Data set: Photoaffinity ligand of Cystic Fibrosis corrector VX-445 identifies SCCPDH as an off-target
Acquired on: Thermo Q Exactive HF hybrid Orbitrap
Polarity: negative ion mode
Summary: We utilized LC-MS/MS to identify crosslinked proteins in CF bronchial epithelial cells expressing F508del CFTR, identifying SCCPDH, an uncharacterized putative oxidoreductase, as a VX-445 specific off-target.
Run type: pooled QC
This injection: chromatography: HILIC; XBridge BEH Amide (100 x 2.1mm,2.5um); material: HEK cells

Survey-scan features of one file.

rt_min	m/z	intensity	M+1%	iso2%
14.35	106.041	8.1e4	-	-
14.36	89.024	2.0e5	-	-
14.36	90.010	6.3e4	6	-
14.36	146.938	4.3e4	-	-
14.36	191.019	2.0e5	-	-
14.36	132.867	7.9e4	-	-
14.37	146.938	4.4e4	-	-
14.38	134.047	7.2e4	-	-
14.40	191.019	2.0e5	-	-
14.41	132.867	7.9e4	-	-
14.41	146.938	4.7e4	-	-
14.41	89.024	2.1e5	-	-
14.41	91.030	3.2e4	-	-
14.43	112.985	2.1e5	-	-
14.43	106.041	8.4e4	-	-
14.44	116.928	1.2e5	-	-
14.44	174.956	2.8e5	-	-
14.44	134.046	7.0e4	-	-
14.44	190.928	6.9e4	-	-
14.45	90.010	5.8e4	-	-
14.46	95.025	3.6e4	-	-
14.47	112.985	2.2e5	-	-
14.47	106.041	9.6e4	-	-
14.49	134.047	7.1e4	-	-
14.50	132.867	8.0e4	-	-
14.50	107.025	5.8e4	9	-
14.51	134.046	7.2e4	-	-
14.51	174.956	2.7e5	-	-
14.52	146.965	4.1e4	-	-
14.53	132.867	8.8e4	-	-
14.53	134.047	7.7e4	-	-
14.53	109.040	4.5e4	-	-
14.55	90.010	6.3e4	-	-
14.56	112.985	2.1e5	-	-
14.57	134.047	7.1e4	-	-
14.57	95.025	3.6e4	-	-
14.57	132.867	8.3e4	-	-
14.58	174.956	2.6e5	-	-
14.59	89.025	2.0e5	-	-
14.59	90.010	5.5e4	-	-
14.61	89.024	2.0e5	-	-
14.61	134.047	7.2e4	-	-
14.61	90.010	5.9e4	-	-
14.61	109.040	4.8e4	-	-
14.61	91.030	3.5e4	-	-
14.62	146.965	4.5e4	-	-
14.63	106.041	1.1e5	6	-
14.63	107.025	6.2e4	-	-
14.63	134.047	7.5e4	-	-
14.63	146.938	4.7e4	-	-
14.64	116.928	1.1e5	-	-
14.66	116.928	1.0e5	-	-
14.68	191.019	1.7e5	-	-
14.70	132.867	8.7e4	-	-
14.70	95.025	3.6e4	-	-
14.71	174.956	2.6e5	-	-
14.71	89.024	2.1e5	-	-
14.72	116.928	8.0e4	-	-
14.75	174.956	2.5e5	-	-
14.76	146.938	4.4e4	-	-
14.76	191.019	1.8e5	-	-
14.77	90.010	6.0e4	-	-
14.77	132.867	9.2e4	-	-
14.79	174.956	2.5e5	-	-
14.80	158.978	3.1e4	-	-
14.81	190.928	7.0e4	-	-
14.81	112.985	2.2e5	-	-
14.81	134.047	7.5e4	-	-
14.81	91.030	3.4e4	-	-
14.81	146.961	2.8e4	-	-
14.81	146.965	4.8e4	-	-
14.83	191.019	1.7e5	-	-
14.83	132.867	8.7e4	-	-
14.84	174.956	2.4e5	-	-
14.84	190.928	6.7e4	-	-
14.86	174.956	2.5e5	-	-
14.86	112.985	2.1e5	-	-
14.86	104.025	5.0e4	-	-
14.87	134.047	7.4e4	-	-
14.87	107.025	5.1e4	-	-
14.88	116.928	1.1e5	-	-
14.88	112.985	2.1e5	-	-
14.88	78.959	1.2e5	-	-
14.88	134.047	6.9e4	-	-
14.91	146.938	4.8e4	-	-
14.92	190.928	6.7e4	-	-
14.92	174.956	2.5e5	-	-
14.93	89.024	2.0e5	-	-
14.93	146.938	4.5e4	-	-
14.94	78.959	1.2e5	-	-
14.94	91.030	3.4e4	-	-
14.94	89.025	2.0e5	-	-
14.94	116.928	9.0e4	-	-
14.94	95.025	3.5e4	-	-
14.96	146.965	5.0e4	-	-
14.98	95.025	3.6e4	-	-
14.99	91.030	3.2e4	-	-
14.99	112.985	2.2e5	-	-
14.99	134.047	7.9e4	-	-
14.99	107.025	6.0e4	-	-
15.00	174.956	2.5e5	-	-
15.00	146.965	5.1e4	-	-
15.01	132.867	9.5e4	-	-
15.01	190.928	6.9e4	-	-
15.01	95.025	3.5e4	-	-
15.03	116.928	7.7e4	-	-
15.03	190.928	7.0e4	-	-
15.04	89.024	1.9e5	-	-
15.04	78.959	1.3e5	-	-
15.05	132.867	9.5e4	-	-
15.05	134.047	7.5e4	-	-
15.05	190.928	6.6e4	-	-
15.06	107.025	5.7e4	-	-
15.07	146.965	5.1e4	-	-
15.08	112.985	2.2e5	-	-
15.08	106.041	7.0e4	-	-
15.11	132.867	7.1e4	-	-
15.11	107.025	5.5e4	-	-
15.11	146.938	4.8e4	-	-
15.12	116.928	1.1e5	-	-
15.12	90.010	6.1e4	7	-
15.14	109.040	1.3e5	5	-
15.14	90.010	1.0e5	-	-
15.14	107.025	9.1e4	-	-
15.14	190.928	7.3e4	-	-
15.14	88.988	7.2e4	-	-
15.14	132.867	6.7e4	-	-
15.14	122.035	6.3e4	-	-
15.14	92.025	6.3e4	-	-
15.14	95.025	5.8e4	-	-
15.14	136.051	5.4e4	-	-
15.14	104.025	5.2e4	-	-
15.14	91.030	4.6e4	-	-
15.14	121.040	4.3e4	-	-
15.14	98.025	3.9e4	-	-
15.14	84.009	3.9e4	-	-
15.14	93.009	3.9e4	-	-
15.14	116.025	3.7e4	-	-
15.14	130.040	3.4e4	-	-
15.14	111.019	3.3e4	-	-
15.14	82.030	3.3e4	-	-
15.14	148.051	3.1e4	-	-
15.14	134.035	3.0e4	-	-
15.14	131.036	2.9e4	-	-
15.14	107.036	2.9e4	-	-
15.14	108.020	2.8e4	-	-
15.16	132.867	7.9e4	-	-
15.16	146.938	4.5e4	-	-
15.16	164.957	3.5e4	-	-
15.16	112.985	2.2e5	-	-
15.17	134.047	6.7e4	-	-
15.17	190.928	6.1e4	-	-
15.18	146.965	4.8e4	-	-
15.18	134.047	6.8e4	-	-
15.19	174.956	2.4e5	-	-
15.19	134.047	7.2e4	-	-
15.21	78.959	1.2e5	-	-
15.21	89.024	2.0e5	-	-
15.22	104.025	4.2e4	-	-
15.23	90.010	5.9e4	-	-
15.24	132.867	1.0e5	-	-
15.25	112.985	2.2e5	-	-
15.25	146.965	5.4e4	-	-
15.26	190.928	6.9e4	-	-
15.27	134.047	7.0e4	-	-
15.28	116.928	7.5e4	-	-
15.28	91.030	3.6e4	-	-
15.30	132.867	1.0e5	-	-
15.31	134.047	7.2e4	-	-
15.31	146.965	5.3e4	-	-
15.34	112.985	2.2e5	-	-
15.34	106.041	7.9e4	-	-
15.35	89.024	1.9e5	-	-
15.35	78.959	1.1e5	-	-
15.36	116.928	1.0e5	-	-
15.38	190.928	6.7e4	-	-
15.39	106.041	6.0e4	-	-
15.39	116.928	8.7e4	-	-
15.40	132.867	8.4e4	-	-
15.40	146.965	5.3e4	-	-
15.40	95.025	3.6e4	-	-
15.42	89.024	2.0e5	-	-
15.42	91.030	3.4e4	-	-
15.42	104.025	4.7e4	-	-
15.42	146.938	4.7e4	-	-
15.43	116.928	7.7e4	-	-
15.44	146.965	5.3e4	-	-
15.44	134.047	7.6e4	-	-
15.44	95.025	3.5e4	-	-
15.44	132.867	9.7e4	-	-
15.45	112.985	2.2e5	-	-
15.45	191.019	1.3e5	-	-
15.45	146.965	5.6e4	-	-
15.45	106.041	7.1e4	-	-
15.45	190.928	7.0e4	-	-
15.47	90.010	6.1e4	-	-
15.47	121.040	3.6e4	-	-
15.48	116.928	7.5e4	-	-
15.48	107.025	6.1e4	-	-
15.48	174.956	2.3e5	-	-
